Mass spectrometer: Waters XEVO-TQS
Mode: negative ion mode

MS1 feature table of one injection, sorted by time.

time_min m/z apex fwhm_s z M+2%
2.77 88.854 1.5e6 179 - -
2.77 133.094 1.2e6 26 - -
2.81 187.833 1.6e6 24 - -
2.81 92.952 1.5e6 66 - -
2.81 152.173 1.5e6 21 - -
2.81 116.833 1.5e6 42 - -
2.81 125.540 1.4e6 34 - -
2.81 174.901 1.1e6 26 - -
2.81 119.137 1.1e6 18 - -
2.81 227.142 9.5e5 29 - -
2.86 248.908 1.5e6 71 - -
2.86 117.217 1.4e6 42 - -
2.86 168.627 1.3e6 16 - -
2.86 168.691 1.2e6 16 - -
2.86 249.100 1.0e6 16 - -
2.90 266.897 1.4e6 42 - -
2.90 93.272 1.4e6 21 - -
2.90 147.115 1.3e6 13 - -
2.94 232.327 1.7e6 69 - -
2.94 267.218 1.2e6 21 - -
2.94 186.809 1.0e6 26 - -
2.99 132.966 1.6e6 29 - -
2.99 232.135 1.5e6 63 - -
2.99 146.795 1.5e6 47 - -
2.99 232.263 1.2e6 69 - -
2.99 283.670 1.1e6 18 - -
2.99 158.639 1.0e6 53 - -
2.99 92.695 9.2e5 24 - -
3.03 248.716 1.1e6 18 - -
3.03 170.484 1.1e6 32 - -
3.07 451.518 1.7e6 47 - -
3.07 133.030 1.6e6 42 - -
3.07 264.657 1.5e6 13 - -
3.07 134.631 1.5e6 87 - -
3.07 123.555 1.4e6 87 - -
3.07 287.511 1.2e6 18 - -
3.07 269.138 1.2e6 40 - -
3.07 133.158 1.2e6 21 - -
3.07 119.009 1.1e6 21 - -
3.07 158.511 9.0e5 24 - -
3.12 120.802 1.1e6 18 - -
3.16 479.107 1.6e6 18 - -
3.16 200.701 1.2e6 50 - -
3.16 119.201 1.0e6 18 - -
3.16 134.503 1.0e6 24 - -
3.16 232.199 9.6e5 16 - -
3.16 234.056 9.6e5 24 - -
3.21 123.619 1.4e6 74 - -
3.21 248.844 1.3e6 53 - -
3.21 128.165 1.3e6 24 - -
3.21 200.573 1.1e6 16 - -
3.21 283.862 1.1e6 16 - -
3.25 268.818 1.6e6 45 - -
3.25 89.174 1.5e6 18 - -
3.25 215.042 1.4e6 18 - -
3.25 134.439 1.2e6 42 - -
3.29 92.631 1.6e6 37 - -
3.29 162.353 1.4e6 76 - -
3.29 227.334 1.0e6 24 - -
3.29 248.652 9.5e5 26 - -
3.34 132.710 1.8e6 63 - -
3.34 89.238 1.5e6 34 - -
3.34 161.136 1.5e6 92 - -
3.34 125.732 1.4e6 84 - -
3.34 231.687 1.4e6 29 - -
3.34 151.853 1.3e6 18 - -
3.34 478.787 1.2e6 29 - -
3.34 94.808 8.1e5 16 - -
3.38 268.626 1.5e6 26 - -
3.38 231.559 1.4e6 40 - -
3.38 256.334 1.3e6 32 - -
3.38 157.167 1.1e6 24 - -
3.43 232.007 1.7e6 29 - -
3.43 186.745 1.5e6 50 - -
3.43 172.532 1.3e6 16 - -
3.43 171.188 1.2e6 40 - -
3.47 186.873 1.6e6 16 - -
3.47 89.046 1.5e6 87 - -
3.47 121.186 1.5e6 24 - -
3.47 171.700 1.3e6 26 - -
3.47 134.951 1.3e6 32 - -
3.47 187.321 8.1e5 26 - -
3.51 266.705 1.7e6 34 - -
3.51 136.616 1.7e6 66 - -
3.51 151.981 1.6e6 169 - -
3.51 127.845 1.6e6 29 - -
3.51 135.143 1.5e6 53 - -
3.51 266.833 1.5e6 132 - -
3.51 216.386 1.5e6 34 - -
3.51 266.769 1.4e6 111 - -
3.51 169.139 1.4e6 40 - -
3.51 135.911 1.3e6 26 - -
3.51 127.973 1.3e6 82 - -
3.51 266.641 1.2e6 21 - -
3.51 119.137 1.1e6 26 - -
3.56 92.952 1.6e6 21 - -
3.56 248.844 1.4e6 26 - -
3.56 249.164 1.0e6 32 - -
3.56 690.595 9.7e5 26 - -
3.60 116.704 1.7e6 24 - -
3.60 498.503 1.7e6 40 - -
3.60 125.796 1.6e6 71 - -
3.60 255.886 1.6e6 21 - -
3.60 134.823 1.5e6 42 - -
3.60 187.001 1.4e6 50 - -
3.65 119.201 1.8e6 34 - -
3.65 147.115 1.7e6 24 - -
3.65 266.577 1.6e6 47 - -
3.65 269.074 1.5e6 26 - -
3.65 93.208 1.4e6 37 - -
3.65 146.795 1.3e6 40 - -
3.65 200.637 1.0e6 29 - -
3.65 168.691 8.6e5 26 - -
3.69 170.996 1.4e6 53 - -
3.69 89.174 1.4e6 40 - -
3.69 92.695 1.4e6 13 - -
3.69 135.975 1.3e6 16 - -
3.69 146.603 1.2e6 24 - -
3.73 125.540 1.7e6 21 - -
3.73 168.819 1.5e6 53 - -
3.73 266.961 1.5e6 34 - -
3.73 267.154 1.3e6 34 - -
3.73 255.758 1.3e6 58 - -
3.73 154.862 1.2e6 18 - -
3.73 268.818 1.1e6 24 - -
3.73 158.960 9.7e5 29 - -
3.73 690.787 9.4e5 32 - -
3.78 125.860 1.6e6 74 - -
3.78 498.567 1.6e6 50 - -
3.78 152.045 1.1e6 63 - -
3.82 88.726 1.6e6 82 - -
3.82 158.896 1.5e6 21 - -
3.82 248.780 1.3e6 155 - -
3.82 170.676 1.2e6 42 - -
3.82 366.891 1.1e6 26 - -
3.82 341.093 1.1e6 29 - -
3.82 283.990 1.1e6 29 - -
3.87 88.790 1.8e6 82 - -
3.87 135.719 1.5e6 21 - -
3.87 200.765 1.5e6 97 - -
3.87 116.576 1.5e6 16 - -
3.87 93.144 1.3e6 87 - -
3.87 265.041 1.0e6 24 - -
3.87 266.513 8.2e5 16 - -
3.91 127.909 1.6e6 18 - -
3.91 269.202 1.6e6 76 - -
3.91 124.195 1.3e6 34 - -
3.95 214.786 1.4e6 13 - -
3.95 119.073 1.3e6 84 - -
3.95 151.917 1.3e6 24 - -
3.95 269.010 1.3e6 53 - -
3.95 479.107 1.2e6 45 - -
3.95 180.407 1.2e6 32 - -
3.95 265.105 1.0e6 21 - -
4.00 123.619 1.4e6 53 - -
4.00 421.880 1.3e6 18 - -
4.00 240.970 1.1e6 47 - -
4.04 89.302 1.4e6 24 - -
4.04 231.815 1.4e6 50 - -
4.04 255.694 1.3e6 53 - -
4.04 341.157 1.0e6 18 - -
4.08 158.768 1.4e6 13 - -
4.08 284.182 1.4e6 21 - -
4.08 264.913 1.3e6 29 - -
4.08 123.427 1.3e6 21 - -
4.08 118.945 1.2e6 18 - -
4.08 127.717 1.2e6 66 - -
4.08 256.398 1.1e6 53 - -
4.08 126.180 1.1e6 21 - -
4.08 128.165 1.1e6 13 - -
4.13 186.809 1.5e6 84 - -
4.13 94.808 1.3e6 32 - -
4.13 256.462 1.2e6 34 - -
4.13 227.334 1.2e6 26 - -
4.13 231.687 1.1e6 24 - -
4.17 152.173 1.8e6 53 - -
4.17 136.744 1.6e6 16 - -
4.17 127.781 1.4e6 32 - -
4.17 135.143 1.4e6 24 - -
4.17 340.965 1.4e6 26 - -
4.17 127.652 1.0e6 37 - -
4.17 171.124 8.4e5 29 - -
4.22 255.950 1.6e6 105 - -
4.22 95.000 1.4e6 29 - -
4.26 226.822 1.6e6 29 - -
4.26 266.897 9.8e5 21 - -
4.30 166.130 1.2e6 16 - -
4.30 93.208 1.2e6 29 - -
4.30 93.272 9.0e5 21 - -
4.35 61.451 1.7e6 90 - -
4.35 498.759 1.6e6 18 - -
4.35 451.454 1.3e6 76 - -
4.35 264.849 1.3e6 16 - -
4.35 147.051 1.2e6 16 - -
4.35 146.731 1.0e6 21 - -
4.35 479.299 9.4e5 21 - -
4.39 172.468 1.7e6 40 - -
4.39 248.908 1.6e6 24 - -
4.39 135.911 1.5e6 24 - -
4.39 264.721 1.4e6 47 - -
4.39 124.259 1.3e6 24 - -
4.39 215.106 1.1e6 21 - -
4.39 137.256 1.1e6 29 - -
4.39 147.115 9.2e5 37 - -
4.44 267.218 1.7e6 40 - -
4.44 269.266 1.3e6 37 - -
4.44 164.401 1.2e6 47 - -
4.44 498.567 1.2e6 24 - -
4.44 151.725 8.6e5 21 - -
4.48 137.128 1.7e6 24 - -
4.48 249.100 1.5e6 34 - -
4.48 92.823 1.3e6 37 - -
4.48 140.457 1.2e6 32 - -
4.48 498.311 1.2e6 40 - -
4.48 198.973 1.1e6 21 - -
4.48 136.040 1.0e6 18 - -
4.48 136.168 9.2e5 18 - -
4.52 117.217 1.6e6 55 - -
4.52 187.321 1.4e6 29 - -
4.52 341.093 1.3e6 47 - -
4.52 498.439 1.2e6 76 - -
4.52 226.886 1.1e6 18 - -
4.57 186.937 1.7e6 40 - -
4.57 341.221 1.6e6 37 - -
4.57 340.837 1.5e6 42 - -
4.57 451.518 1.1e6 21 - -
4.61 210.881 1.5e6 50 - -
4.61 217.347 1.5e6 45 - -
4.61 151.469 1.5e6 13 - -
4.61 201.214 1.4e6 74 - -
4.61 126.052 1.4e6 45 - -
4.61 210.689 1.4e6 24 - -
4.61 499.079 1.3e6 24 - -
4.61 154.798 1.2e6 18 - -
4.66 169.011 1.5e6 26 - -
4.66 119.265 1.4e6 16 - -
4.66 136.104 1.3e6 87 - -
4.66 173.236 1.3e6 45 - -
4.66 340.773 1.3e6 50 - -
4.66 340.645 1.2e6 32 - -
4.66 165.874 1.1e6 37 - -
4.66 248.844 9.7e5 37 - -
4.70 125.668 1.5e6 21 - -
4.70 95.128 1.3e6 58 - -
4.70 125.604 1.3e6 34 - -
4.70 690.659 1.2e6 16 - -
4.70 92.888 1.1e6 21 - -
4.74 477.763 1.8e6 50 - -
4.74 187.065 1.7e6 42 - -
4.74 187.193 1.6e6 34 - -
4.74 340.453 1.3e6 24 - -
4.74 128.101 1.2e6 16 - -
4.74 168.755 1.2e6 13 - -
4.74 269.074 1.2e6 29 - -
4.74 200.637 1.2e6 40 - -
4.74 255.758 1.0e6 45 - -
4.74 340.581 1.0e6 29 - -
4.74 266.513 9.1e5 11 - -
4.74 127.652 8.9e5 18 - -
4.79 171.508 1.8e6 50 - -
4.79 128.165 1.4e6 45 - -
4.79 211.073 1.3e6 16 - -
4.79 196.988 1.2e6 13 - -
4.79 249.164 1.1e6 37 - -
4.79 146.859 1.1e6 29 - -
4.79 136.616 1.1e6 32 - -
4.79 89.046 9.2e5 21 - -
4.79 256.398 8.9e5 13 - -
4.83 146.667 1.7e6 29 - -
4.83 171.444 1.5e6 34 - -
4.83 241.162 1.4e6 55 - -
4.83 266.641 1.2e6 63 - -
4.83 284.054 1.2e6 29 - -
4.83 156.719 1.1e6 18 - -
4.83 119.137 1.1e6 21 - -
4.83 88.598 1.0e6 40 - -
4.83 248.588 9.9e5 53 - -
4.83 158.768 9.4e5 18 - -
4.83 165.938 8.3e5 16 - -
4.88 340.901 1.7e6 29 - -
4.88 256.270 1.5e6 126 - -
4.92 200.894 1.8e6 37 - -
4.92 154.862 1.7e6 26 - -
4.92 256.462 1.7e6 29 - -
4.92 197.052 1.3e6 32 - -
4.92 267.025 1.3e6 53 - -
4.92 256.142 1.3e6 90 - -
4.92 266.961 9.2e5 13 - -
4.96 341.157 1.6e6 53 - -
4.96 341.413 1.4e6 29 - -
5.01 88.982 1.7e6 24 - -
5.01 227.078 1.3e6 45 - -
5.01 169.139 1.2e6 40 - -
5.01 125.732 1.2e6 53 - -
5.01 498.759 1.1e6 37 - -
5.01 268.946 1.1e6 24 - -
5.05 118.945 1.3e6 124 - -
5.05 116.576 1.3e6 61 - -
5.05 180.343 1.2e6 34 - -
5.05 197.180 1.0e6 34 - -
5.05 292.761 9.1e5 29 - -
5.09 179.639 1.4e6 126 - -
5.09 128.037 1.2e6 18 - -
5.09 155.118 1.2e6 21 - -
5.09 255.822 1.1e6 26 - -
5.09 367.275 1.0e6 29 - -
5.09 283.926 9.6e5 26 - -
5.09 226.886 9.5e5 11 - -
5.09 118.689 8.6e5 16 - -
5.09 147.051 7.8e5 18 - -
5.14 119.201 1.4e6 32 - -
5.14 186.873 1.4e6 26 - -
5.14 248.716 1.4e6 21 - -
5.14 172.532 1.4e6 90 - -
5.14 498.567 1.4e6 40 - -
5.14 241.034 1.3e6 29 - -
5.14 340.645 1.0e6 21 - -
5.14 136.552 9.4e5 11 - -
5.14 146.923 8.9e5 24 - -
5.18 118.881 1.7e6 13 - -
5.18 173.300 1.6e6 24 - -
5.18 116.512 1.2e6 42 - -
5.18 152.109 1.0e6 16 - -
5.18 118.561 9.8e5 32 - -
5.23 169.203 1.6e6 24 - -
5.23 499.143 1.4e6 55 - -
5.23 140.457 1.2e6 13 - -
5.23 255.694 1.2e6 26 - -
5.23 267.154 1.2e6 84 - -
5.23 156.783 1.1e6 24 - -
5.27 121.314 1.6e6 26 - -
5.27 256.334 1.5e6 58 - -
5.27 200.701 1.1e6 18 - -
5.27 196.924 1.1e6 18 - -
5.27 451.518 8.3e5 45 - -
5.31 152.045 1.6e6 21 - -
5.31 123.683 1.4e6 37 - -
5.31 451.006 1.4e6 32 - -
5.31 450.942 1.4e6 11 - -
5.31 171.444 1.2e6 21 - -
5.31 227.270 1.1e6 37 - -
5.31 118.753 1.0e6 21 - -
5.31 154.542 9.4e5 18 - -
5.31 265.297 8.2e5 37 - -
5.36 127.781 1.3e6 50 - -
5.36 123.939 1.2e6 40 - -
5.36 255.886 1.2e6 45 - -
5.36 451.454 1.1e6 53 - -
5.36 284.310 1.0e6 21 - -
5.40 233.160 1.4e6 26 - -
5.40 267.089 1.4e6 21 - -
5.40 180.407 1.3e6 63 - -
5.40 135.783 1.2e6 29 - -
5.40 248.652 1.1e6 16 - -
5.40 340.837 1.0e6 24 - -
5.45 341.029 1.8e6 47 - -
5.45 165.938 1.6e6 21 - -
5.45 116.640 1.5e6 132 - -
5.45 151.981 1.1e6 21 - -
5.45 266.705 1.0e6 18 - -
5.45 160.944 8.5e5 21 - -
5.49 185.016 1.3e6 24 - -
5.49 255.950 1.2e6 47 - -
5.49 195.004 1.1e6 45 - -
5.53 125.988 1.8e6 21 - -
5.53 124.131 1.6e6 53 - -
5.53 156.719 1.6e6 29 - -
5.53 164.401 1.1e6 29 - -
5.53 284.054 9.4e5 24 - -
5.58 126.052 1.7e6 18 - -
5.58 256.206 1.7e6 32 - -
5.58 158.832 1.7e6 24 - -
5.58 158.703 1.6e6 61 - -
5.58 265.169 1.1e6 40 - -
5.62 269.010 1.4e6 18 - -
5.62 124.003 1.3e6 34 - -
5.62 499.079 1.3e6 24 - -
5.62 157.167 8.2e5 40 - -
5.62 89.174 7.4e5 18 - -
5.67 118.625 1.5e6 21 - -
5.67 232.775 1.5e6 34 - -
5.67 179.575 1.4e6 26 - -
5.67 233.096 1.3e6 29 - -
5.67 125.604 1.2e6 24 - -
5.67 117.281 1.0e6 29 - -
5.67 226.950 8.1e5 24 - -
5.71 154.926 1.7e6 45 - -
5.71 450.942 1.6e6 18 - -
5.71 197.052 1.5e6 53 - -
5.71 117.217 1.4e6 13 - -
5.71 127.973 1.3e6 26 - -
5.71 200.637 1.3e6 32 - -
5.71 217.347 1.2e6 18 - -
5.71 168.691 1.1e6 26 - -
5.71 158.639 7.4e5 34 - -
5.75 118.689 1.5e6 16 - -
5.75 125.796 1.4e6 29 - -
5.75 249.164 1.2e6 42 - -
5.75 232.519 1.2e6 24 - -
5.75 269.074 1.2e6 29 - -
